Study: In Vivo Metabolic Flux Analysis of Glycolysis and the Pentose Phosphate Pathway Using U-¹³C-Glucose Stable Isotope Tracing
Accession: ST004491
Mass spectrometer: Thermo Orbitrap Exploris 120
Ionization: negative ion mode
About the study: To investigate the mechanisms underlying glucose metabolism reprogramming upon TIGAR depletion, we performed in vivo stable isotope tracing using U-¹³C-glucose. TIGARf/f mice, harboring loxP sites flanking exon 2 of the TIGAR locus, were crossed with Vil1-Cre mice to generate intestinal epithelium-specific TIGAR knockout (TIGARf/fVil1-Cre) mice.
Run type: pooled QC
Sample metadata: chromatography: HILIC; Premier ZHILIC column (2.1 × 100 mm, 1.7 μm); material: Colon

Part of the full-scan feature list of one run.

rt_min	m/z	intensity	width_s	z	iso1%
4.53	133.0142	4.8e5	1	-	-
4.53	524.0806	3.5e5	2	-	-
4.53	196.0544	5.5e5	4	-	-
4.53	147.0662	2.7e5	4	-	-
4.53	98.9491	2.7e5	7	-	-
4.53	709.1412	2.7e5	1	-	-
4.53	557.0637	2.6e5	2	-	-
4.54	135.0299	2.3e6	1	-	-
4.54	343.0758	1.6e6	3	1	16
4.54	173.0091	1.5e6	1	-	-
4.54	112.0517	1.4e6	8	-	-
4.54	88.0404	7.4e5	8	-	-
4.54	679.1777	3.5e5	2	-	-
4.54	695.1515	2.9e5	1	-	-
4.54	511.1268	2.9e5	2	-	-
4.54	347.0507	2.8e5	4	-	-
4.54	142.9986	1.7e6	1	1	11
4.54	649.2150	4.7e5	2	1	41
4.55	128.0353	2.3e6	2	1	6
4.55	329.0869	1.4e6	3	1	15
4.55	243.9761	5.2e5	4	-	-
4.55	493.1198	4.1e5	3	-	-
4.55	665.1891	3.9e5	2	-	-
4.55	662.1691	3.6e5	2	1	34
4.55	146.0589	3.1e5	3	-	-
4.55	101.0720	2.9e5	4	-	-
4.55	378.1042	2.7e5	2	-	-
4.55	661.1710	2.6e5	2	-	-
4.55	173.0092	2.3e6	2	1	8
4.55	481.1640	1.3e6	2	1	22
4.55	109.0408	1.2e6	4	-	-
4.55	257.0780	5.9e5	2	-	-
4.55	497.1379	4.2e5	3	-	-
4.55	494.1175	7.4e5	2	-	-
4.55	319.0783	4.4e5	2	-	-
4.56	348.0485	4.8e5	3	1	14
4.56	563.1670	3.6e5	2	-	-
4.56	262.0005	2.6e5	4	-	-
4.56	395.1160	4.0e5	3	1	17
4.57	116.9286	9.9e5	2	-	-
4.57	487.1781	5.0e5	4	1	20
4.57	118.0510	3.2e5	2	-	-
4.57	203.0205	3.0e5	3	-	-
4.57	303.0810	2.8e5	3	-	-
4.57	230.0394	5.3e5	3	1	8
4.57	167.0438	4.4e5	4	1	13
4.58	227.0649	1.6e6	4	1	11
4.58	226.9964	4.4e5	3	1	8
4.59	806.1319	3.1e5	2	1	27
4.59	361.0907	9.4e5	2	1	17
4.59	87.0087	7.6e5	2	-	-
4.59	321.0827	7.3e5	3	1	13
4.59	784.1499	1.4e6	3	1	31
4.59	118.0510	5.5e5	1	-	-
4.60	147.0299	7.8e5	2	1	6
4.60	444.1723	6.4e5	2	1	19
4.60	348.0870	3.2e5	3	-	-
4.61	129.0193	9.1e5	2	-	-
4.61	286.1021	3.6e5	3	-	-
4.61	659.2672	2.8e5	3	1	30
4.61	520.1227	2.9e5	2	2	63
4.62	74.0247	1.2e6	2	-	-
4.62	655.2225	8.3e5	5	-	-
4.62	152.9958	7.0e5	2	-	-
4.62	175.0724	3.6e5	3	-	-
4.62	168.0431	1.3e6	1	-	-
4.62	118.0510	1.1e6	4	-	-
4.62	259.0129	7.2e5	3	-	-
4.63	171.0064	1.4e6	4	-	-
4.63	299.1015	9.2e5	3	1	19
4.63	277.1405	8.0e5	3	1	13
4.63	912.3251	7.5e5	4	1	32
4.63	319.0912	3.8e5	2	-	-
4.63	928.2991	2.7e5	4	1	49
4.63	1027.4035	2.6e5	4	1	45
4.63	131.0462	1.6e6	1	-	-
4.63	147.0299	1.4e6	2	-	-
4.63	87.0087	1.2e6	2	-	-
4.63	78.9590	1.1e6	3	-	-
4.63	398.1197	9.4e5	5	-	-
4.63	257.0431	8.9e5	3	1	11
4.63	191.0197	8.3e5	5	-	-
4.63	180.0595	8.1e5	5	-	-
4.63	168.0778	7.4e5	3	-	-
4.63	832.3012	5.6e5	4	1	26
4.63	101.0244	4.4e5	7	-	-
4.63	346.1272	3.1e5	2	-	-
4.64	141.0169	2.3e6	6	-	-
4.64	115.0037	2.3e6	2	-	-
4.64	428.1092	1.5e6	2	1	15
4.64	202.0788	1.4e6	4	1	17
4.64	168.0431	1.3e6	2	-	-
4.64	152.9958	1.2e6	2	-	-
4.64	243.0769	6.3e5	3	-	-
4.64	770.3010	5.4e5	4	1	32
4.64	177.0405	4.9e5	5	-	-
4.64	375.1537	4.5e5	3	-	-
4.64	124.0074	4.4e5	10	-	-
4.64	201.0710	3.7e5	4	-	-
4.64	499.1827	3.6e5	3	-	-
4.64	433.0551	2.9e5	5	-	-
4.64	292.0721	2.9e5	4	-	-
4.64	92.2587	2.7e5	3	-	-
4.64	197.0220	2.7e5	2	-	-
4.64	492.0786	2.6e5	4	-	-
4.64	75.0087	1.3e6	5	-	-
4.64	203.0866	7.0e5	3	-	-
4.64	78.9582	4.7e5	3	-	-
4.64	331.1277	4.0e5	3	-	-
4.64	256.0954	3.5e5	2	-	-
4.64	113.0357	1.3e6	1	-	-
4.64	305.1354	1.1e6	5	1	18
4.64	302.1010	3.8e5	3	-	-
4.65	228.0642	4.2e5	2	-	-
4.65	307.0671	1.2e6	3	1	15
4.65	102.0560	4.4e5	2	-	-
4.65	671.1966	4.3e5	5	1	23
4.65	245.1143	4.2e5	6	-	-
4.65	191.0674	2.7e5	2	-	-
4.66	113.0357	1.6e6	3	-	-
4.66	114.0197	7.6e5	2	-	-
4.66	105.0193	3.2e5	6	-	-
4.66	388.1490	1.4e6	3	1	19
4.67	272.0864	1.7e6	3	1	10
4.67	299.0971	5.9e5	4	-	-
4.67	196.0285	3.5e5	2	-	-
4.67	187.1088	5.1e5	4	1	9
4.67	245.0755	4.2e5	3	-	-
4.68	186.0383	4.8e5	2	-	-
4.68	285.0816	6.3e5	4	1	14
4.68	173.0091	5.9e5	3	1	12
4.68	99.0088	5.8e5	6	-	-
4.69	290.0340	4.6e5	4	1	11
4.69	247.0338	2.5e5	3	-	-
4.69	186.0384	4.8e5	4	-	-
4.69	265.9954	3.0e5	3	-	-
4.69	111.0088	3.0e5	4	-	-
4.70	112.0517	9.1e5	7	-	-
4.70	87.0087	1.9e6	2	-	-
4.71	101.0244	1.0e6	2	-	-
4.72	124.0074	4.5e5	2	-	-
4.72	446.1515	1.5e6	4	1	21
4.72	170.0458	1.1e6	1	1	18
4.72	75.0087	1.0e6	3	-	-
4.72	119.0350	7.1e5	1	-	-
4.73	145.0619	1.4e6	2	-	-
4.73	96.9696	1.1e6	2	-	-
4.73	341.1088	5.0e5	5	1	21
4.73	377.0855	8.8e5	3	1	15
4.73	71.0138	1.5e6	1	-	-
4.73	114.0197	9.2e5	3	-	-
4.73	162.0488	8.9e5	1	-	-
4.73	158.9391	3.9e5	4	-	-
4.73	526.1079	2.5e5	2	-	-
4.74	341.0296	5.7e5	2	-	-
4.74	473.1624	5.7e5	4	-	-
4.74	98.0611	1.0e6	2	-	-
4.74	408.1624	8.3e5	2	1	19
4.74	390.1018	5.4e5	3	-	-
4.75	96.9696	1.5e6	2	-	-
4.75	95.0250	4.8e5	2	-	-
4.75	309.0965	4.7e5	2	-	-
4.75	173.0932	4.4e5	3	-	-
4.75	100.0404	3.1e5	2	-	-
4.75	148.0615	2.9e5	3	-	-
4.75	327.0868	1.4e6	2	1	10
4.75	166.9751	6.5e5	3	-	-
4.75	78.9590	6.1e5	3	-	-
4.75	199.0013	5.8e5	3	-	-
4.75	232.0939	5.8e5	2	-	-
4.75	286.0697	4.4e5	2	-	-
4.75	117.9287	3.7e5	5	-	-
4.75	241.0940	3.1e5	1	-	-
4.75	81.0346	2.9e5	2	-	-
4.75	247.9849	2.9e5	8	-	-
4.75	142.0510	2.9e5	2	-	-
4.75	366.1089	2.8e5	2	-	-
4.75	126.0032	2.6e5	3	-	-
4.76	114.0197	2.0e6	2	-	-
4.76	284.0987	1.7e6	2	1	13
4.76	359.1195	1.4e6	2	1	12
4.76	115.0037	1.2e6	7	-	-
4.76	311.1092	1.0e6	2	-	-
4.76	97.0295	1.0e6	2	-	-
4.76	278.9814	5.6e5	6	-	-
4.76	72.9931	5.4e5	4	-	-
4.76	222.0619	5.2e5	3	-	-
4.76	143.0350	4.5e5	3	-	-
4.76	128.0353	4.3e5	2	-	-
4.76	213.0493	3.6e5	4	-	-
4.76	185.0762	3.2e5	2	-	-
4.76	228.0990	3.0e5	2	-	-
4.76	70.0298	2.9e5	1	-	-
4.76	220.9739	2.9e5	7	-	-
4.76	483.9996	2.8e5	3	-	-
4.76	178.0721	2.3e6	3	1	8
4.76	118.0510	2.1e6	3	-	-
4.76	203.0866	2.0e6	3	-	-
4.76	295.9948	1.9e6	3	-	-
4.76	127.0513	1.2e6	2	-	-
